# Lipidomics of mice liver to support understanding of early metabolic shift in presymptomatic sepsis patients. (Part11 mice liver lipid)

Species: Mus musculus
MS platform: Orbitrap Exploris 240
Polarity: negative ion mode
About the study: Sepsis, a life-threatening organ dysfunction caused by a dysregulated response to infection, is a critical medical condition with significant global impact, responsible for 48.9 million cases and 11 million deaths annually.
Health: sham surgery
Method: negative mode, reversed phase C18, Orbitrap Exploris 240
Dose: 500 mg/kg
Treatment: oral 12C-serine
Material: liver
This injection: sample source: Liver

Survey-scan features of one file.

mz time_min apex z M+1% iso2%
265.148 6.63 6.8e4 - - -
215.868 6.65 2.8e5 - - -
322.886 6.65 9.1e4 - - -
290.934 6.66 7.0e4 - - -
543.226 6.67 8.4e4 - - -
565.330 6.67 7.4e4 - - -
737.537 6.68 1.1e5 - - -
883.538 6.68 9.3e4 - - -
945.511 6.68 8.4e4 - - -
815.559 6.69 3.3e5 1 43 -
1184.484 6.69 1.0e5 1 77 -
1246.449 6.69 7.6e4 - - -
1122.443 6.69 7.4e4 - - -
231.932 6.70 2.0e5 - - -
239.903 6.70 1.3e5 - - -
1179.465 6.70 1.0e5 - - -
522.195 6.70 1.0e5 - - -
1106.471 6.70 8.3e4 - - -
254.957 6.70 8.3e4 - - -
1055.534 6.71 2.3e5 1 58 -
1041.486 6.71 1.8e5 1 54 -
1037.493 6.71 1.7e5 1 71 57
492.362 6.71 1.6e5 - - -
877.524 6.71 1.5e5 1 46 -
205.988 6.71 1.1e5 - - -
942.160 6.71 9.8e4 1 76 -
1055.464 6.71 6.7e4 - - -
1054.524 6.72 1.6e5 - - -
971.497 6.72 1.5e5 1 87 -
863.537 6.72 1.3e5 - - -
993.492 6.72 8.5e4 - - -
300.013 6.72 8.0e4 - - -
995.494 6.72 7.3e4 - - -
1095.502 6.72 7.1e4 - - -
935.529 6.73 3.2e5 - - -
878.216 6.73 1.3e5 - - -
417.207 6.73 1.0e5 - - -
844.537 6.73 8.8e4 - - -
922.490 6.73 8.4e4 - - -
880.212 6.73 7.1e4 - - -
